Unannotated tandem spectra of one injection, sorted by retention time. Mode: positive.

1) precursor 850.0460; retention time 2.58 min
│ peak_mz │ int % │
│ 155.0020 │ 4 │
│ 175.9864 │ 4 │
│ 212.9202 │ 4 │
│ 237.9715 │ 4 │
│ 244.9290 │ 5 │
│ 245.9361 │ 23 │
│ 299.9326 │ 8 │
│ 431.9344 │ 5 │
│ 451.9527 │ 5 │
│ 675.9775 │ 16 │
│ 694.0240 │ 6 │
│ 808.0026 │ 100 │
│ 808.9942 │ 13 │
│ 850.0378 │ 11 │

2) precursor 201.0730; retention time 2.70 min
│ peak_mz │ int % │
│ 114.9688 │ 42 │
│ 115.9805 │ 10 │
│ 128.9461 │ 14 │
│ 133.9879 │ 15 │
│ 146.9688 │ 15 │
│ 158.9618 │ 14 │
│ 165.0909 │ 5 │
│ 176.9777 │ 100 │
│ 186.9314 │ 13 │
│ 189.1001 │ 13 │
│ 194.9894 │ 27 │
│ 201.0714 │ 88 │

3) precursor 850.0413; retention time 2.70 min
│ peak_mz │ int % │
│ 212.9119 │ 6 │
│ 243.9432 │ 8 │
│ 245.9368 │ 11 │
│ 246.9198 │ 4 │
│ 299.9308 │ 5 │
│ 451.9530 │ 4 │
│ 455.8566 │ 4 │
│ 543.9649 │ 6 │
│ 655.9647 │ 9 │
│ 675.9791 │ 7 │
│ 807.9985 │ 100 │
│ 808.9978 │ 13 │
│ 810.0106 │ 4 │
│ 850.0502 │ 15 │

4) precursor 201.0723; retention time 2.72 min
│ peak_mz │ int % │
│ 88.9516 │ 7 │
│ 115.9715 │ 13 │
│ 128.9480 │ 15 │
│ 132.9678 │ 13 │
│ 153.9552 │ 17 │
│ 160.9105 │ 10 │
│ 165.0882 │ 11 │
│ 174.9839 │ 26 │
│ 176.9753 │ 41 │
│ 179.9806 │ 10 │
│ 188.9658 │ 12 │
│ 194.9925 │ 19 │
│ 201.0741 │ 100 │

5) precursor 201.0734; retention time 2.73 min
│ peak_mz │ int % │
│ 88.9699 │ 9 │
│ 132.9613 │ 9 │
│ 146.9623 │ 20 │
│ 149.0938 │ 13 │
│ 150.9779 │ 8 │
│ 155.9574 │ 7 │
│ 158.9614 │ 10 │
│ 159.9690 │ 12 │
│ 161.1313 │ 11 │
│ 163.1195 │ 10 │
│ 166.9225 │ 9 │
│ 174.1854 │ 16 │
│ 176.9823 │ 13 │
│ 201.0725 │ 100 │

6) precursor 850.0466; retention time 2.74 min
│ peak_mz │ int % │
│ 175.9867 │ 3 │
│ 183.9528 │ 4 │
│ 243.9459 │ 7 │
│ 245.9376 │ 8 │
│ 246.9204 │ 3 │
│ 451.9458 │ 5 │
│ 563.9704 │ 6 │
│ 675.9805 │ 7 │
│ 695.9969 │ 3 │
│ 808.0014 │ 100 │
│ 809.0060 │ 14 │
│ 810.0042 │ 4 │
│ 850.0466 │ 14 │

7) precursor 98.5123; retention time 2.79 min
│ peak_mz │ int % │
│ 77.9996 │ 14 │
│ 87.0045 │ 100 │
│ 95.0115 │ 17 │
│ 95.0303 │ 16 │
│ 96.0097 │ 82 │
│ 97.0048 │ 25 │

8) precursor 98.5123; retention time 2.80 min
│ peak_mz │ int % │
│ 86.0070 │ 15 │
│ 87.0032 │ 49 │
│ 87.1049 │ 13 │
│ 88.9515 │ 7 │
│ 96.0090 │ 100 │

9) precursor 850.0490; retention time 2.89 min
│ peak_mz │ int % │
│ 212.9171 │ 7 │
│ 245.9355 │ 14 │
│ 254.9721 │ 4 │
│ 359.9498 │ 4 │
│ 431.9681 │ 4 │
│ 451.9353 │ 3 │
│ 543.9714 │ 3 │
│ 635.9756 │ 4 │
│ 675.9762 │ 12 │
│ 807.8826 │ 4 │
│ 808.0009 │ 100 │
│ 809.0076 │ 15 │
│ 809.9974 │ 4 │
│ 850.0606 │ 11 │

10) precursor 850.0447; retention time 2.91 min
│ peak_mz │ int % │
│ 175.9865 │ 3 │
│ 227.9227 │ 7 │
│ 245.9411 │ 3 │
│ 256.9674 │ 3 │
│ 281.0314 │ 3 │
│ 281.0914 │ 3 │
│ 319.9349 │ 4 │
│ 411.9350 │ 4 │
│ 620.1915 │ 3 │
│ 655.9730 │ 3 │
│ 675.9797 │ 8 │
│ 808.0029 │ 100 │
│ 809.0081 │ 13 │
│ 850.0478 │ 15 │

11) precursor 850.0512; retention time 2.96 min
│ peak_mz │ int % │
│ 168.9595 │ 5 │
│ 245.9349 │ 19 │
│ 246.9185 │ 15 │
│ 248.9185 │ 7 │
│ 319.9380 │ 8 │
│ 337.9457 │ 5 │
│ 348.9929 │ 6 │
│ 431.9394 │ 11 │
│ 563.9665 │ 8 │
│ 583.9742 │ 6 │
│ 655.9729 │ 5 │
│ 675.9811 │ 21 │
│ 808.0001 │ 100 │
│ 809.0042 │ 20 │

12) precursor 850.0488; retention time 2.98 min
│ peak_mz │ int % │
│ 175.9823 │ 3 │
│ 182.9715 │ 4 │
│ 245.9357 │ 9 │
│ 299.9464 │ 3 │
│ 320.9143 │ 6 │
│ 451.9413 │ 3 │
│ 481.9631 │ 3 │
│ 523.9464 │ 3 │
│ 655.9879 │ 4 │
│ 675.9755 │ 9 │
│ 777.9474 │ 3 │
│ 808.0031 │ 100 │
│ 808.9989 │ 18 │
│ 810.0139 │ 4 │

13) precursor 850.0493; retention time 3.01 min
│ peak_mz │ int % │
│ 153.0040 │ 6 │
│ 193.9561 │ 4 │
│ 228.9206 │ 4 │
│ 245.9356 │ 11 │
│ 247.9336 │ 10 │
│ 431.9455 │ 5 │
│ 543.9558 │ 5 │
│ 563.9709 │ 8 │
│ 655.9664 │ 6 │
│ 675.9841 │ 16 │
│ 807.9996 │ 100 │
│ 808.9891 │ 17 │
│ 810.0030 │ 6 │
│ 850.0484 │ 15 │

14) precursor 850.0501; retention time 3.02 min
│ peak_mz │ int % │
│ 175.9874 │ 5 │
│ 245.9358 │ 6 │
│ 247.9313 │ 3 │
│ 248.9163 │ 3 │
│ 266.9251 │ 6 │
│ 299.9278 │ 6 │
│ 348.9673 │ 4 │
│ 431.9511 │ 3 │
│ 543.9644 │ 4 │
│ 563.9697 │ 5 │
│ 675.9850 │ 15 │
│ 808.0023 │ 100 │
│ 809.0105 │ 14 │
│ 850.0513 │ 13 │

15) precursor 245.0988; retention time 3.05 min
│ peak_mz │ int % │
│ 86.0996 │ 5 │
│ 113.9618 │ 5 │
│ 117.9955 │ 3 │
│ 124.0888 │ 11 │
│ 125.0894 │ 3 │
│ 168.0273 │ 4 │
│ 200.0846 │ 5 │
│ 200.2030 │ 4 │
│ 203.0514 │ 6 │
│ 206.9749 │ 4 │
│ 210.0932 │ 4 │
│ 210.9286 │ 6 │
│ 228.2322 │ 5 │
│ 245.0998 │ 100 │

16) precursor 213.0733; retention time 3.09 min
│ peak_mz │ int % │
│ 83.0237 │ 5 │
│ 89.0626 │ 8 │
│ 100.9890 │ 7 │
│ 113.8952 │ 8 │
│ 125.9847 │ 13 │
│ 129.0486 │ 7 │
│ 162.0056 │ 6 │
│ 184.0863 │ 7 │
│ 193.9438 │ 7 │
│ 195.0964 │ 7 │
│ 195.1287 │ 10 │
│ 201.0200 │ 7 │
│ 206.9769 │ 8 │
│ 213.0721 │ 100 │

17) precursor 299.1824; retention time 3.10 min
│ peak_mz │ int % │
│ 89.0577 │ 5 │
│ 99.0815 │ 9 │
│ 115.0763 │ 5 │
│ 158.1203 │ 7 │
│ 161.1046 │ 5 │
│ 186.9239 │ 4 │
│ 195.1202 │ 6 │
│ 229.0856 │ 11 │
│ 245.0784 │ 5 │
│ 266.9506 │ 5 │
│ 279.0298 │ 6 │
│ 283.1723 │ 6 │
│ 297.1675 │ 6 │
│ 299.1837 │ 100 │

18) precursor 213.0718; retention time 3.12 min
│ peak_mz │ int % │
│ 132.9537 │ 12 │
│ 168.0939 │ 9 │
│ 178.9955 │ 13 │
│ 180.0039 │ 9 │
│ 196.1304 │ 9 │
│ 201.9211 │ 4 │
│ 208.9267 │ 5 │
│ 210.9339 │ 7 │
│ 213.0728 │ 100 │

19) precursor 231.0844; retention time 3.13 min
│ peak_mz │ int % │
│ 147.0771 │ 7 │
│ 167.1847 │ 11 │
│ 167.9851 │ 7 │
│ 171.1009 │ 8 │
│ 177.0372 │ 6 │
│ 185.0712 │ 4 │
│ 188.0052 │ 13 │
│ 189.1153 │ 5 │
│ 204.9228 │ 8 │
│ 212.1720 │ 6 │
│ 231.0826 │ 100 │

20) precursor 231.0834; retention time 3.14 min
│ peak_mz │ int % │
│ 89.0591 │ 11 │
│ 94.0764 │ 12 │
│ 101.0624 │ 11 │
│ 165.1010 │ 9 │
│ 173.8625 │ 4 │
│ 174.9707 │ 7 │
│ 195.0110 │ 12 │
│ 195.0553 │ 6 │
│ 212.2057 │ 8 │
│ 213.9741 │ 7 │
│ 231.0826 │ 100 │

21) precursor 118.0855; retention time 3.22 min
│ peak_mz │ int % │
│ 76.9352 │ 12 │
│ 118.0847 │ 100 │

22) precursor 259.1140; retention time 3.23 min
│ peak_mz │ int % │
│ 83.0792 │ 7 │
│ 108.9161 │ 5 │
│ 159.0682 │ 8 │
│ 175.0933 │ 7 │
│ 210.9086 │ 8 │
│ 215.0818 │ 8 │
│ 216.9268 │ 10 │
│ 219.0971 │ 8 │
│ 231.9772 │ 7 │
│ 259.1141 │ 100 │

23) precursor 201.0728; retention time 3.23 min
│ peak_mz │ int % │
│ 114.9713 │ 23 │
│ 146.9668 │ 16 │
│ 153.9553 │ 21 │
│ 158.9625 │ 21 │
│ 161.0963 │ 13 │
│ 169.9724 │ 14 │
│ 176.9819 │ 46 │
│ 194.9728 │ 13 │
│ 194.9947 │ 17 │
│ 201.0730 │ 100 │

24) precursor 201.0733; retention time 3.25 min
│ peak_mz │ int % │
│ 81.0695 │ 3 │
│ 114.9678 │ 3 │
│ 138.9681 │ 3 │
│ 147.9613 │ 8 │
│ 148.9774 │ 8 │
│ 156.9828 │ 9 │
│ 158.9840 │ 10 │
│ 176.9763 │ 32 │
│ 201.0742 │ 100 │

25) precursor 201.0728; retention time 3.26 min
│ peak_mz │ int % │
│ 125.9697 │ 14 │
│ 134.9733 │ 12 │
│ 135.9422 │ 13 │
│ 140.1134 │ 4 │
│ 153.9535 │ 11 │
│ 155.9761 │ 27 │
│ 159.9736 │ 10 │
│ 176.9675 │ 13 │
│ 194.9821 │ 18 │
│ 201.0715 │ 100 │

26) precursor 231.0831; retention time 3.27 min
│ peak_mz │ int % │
│ 95.0865 │ 17 │
│ 122.8725 │ 7 │
│ 140.9131 │ 11 │
│ 149.1073 │ 15 │
│ 164.9658 │ 11 │
│ 177.1230 │ 11 │
│ 180.0231 │ 8 │
│ 181.0325 │ 9 │
│ 187.0938 │ 12 │
│ 206.9282 │ 6 │
│ 207.9478 │ 10 │
│ 229.1331 │ 7 │
│ 231.0823 │ 100 │

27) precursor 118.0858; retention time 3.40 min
│ peak_mz │ int % │
│ 94.9468 │ 9 │
│ 118.0859 │ 100 │

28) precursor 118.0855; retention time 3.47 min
│ peak_mz │ int % │
│ 84.9428 │ 8 │
│ 85.9463 │ 11 │
│ 112.9526 │ 4 │
│ 118.0848 │ 100 │

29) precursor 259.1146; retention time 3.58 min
│ peak_mz │ int % │
│ 85.1036 │ 6 │
│ 116.9616 │ 5 │
│ 134.9879 │ 3 │
│ 135.0820 │ 4 │
│ 147.0722 │ 7 │
│ 150.9889 │ 3 │
│ 163.1906 │ 3 │
│ 192.9583 │ 5 │
│ 216.9369 │ 8 │
│ 234.9397 │ 4 │
│ 252.9192 │ 5 │
│ 252.9537 │ 12 │
│ 257.2274 │ 3 │
│ 259.1123 │ 100 │

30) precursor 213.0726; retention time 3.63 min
│ peak_mz │ int % │
│ 84.9578 │ 28 │
│ 120.9812 │ 6 │
│ 130.0598 │ 15 │
│ 195.0905 │ 21 │
│ 195.1215 │ 16 │
│ 197.1127 │ 24 │
│ 213.0732 │ 100 │

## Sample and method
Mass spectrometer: maXis
Run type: blank
Project: AMG 500 09202016
Repository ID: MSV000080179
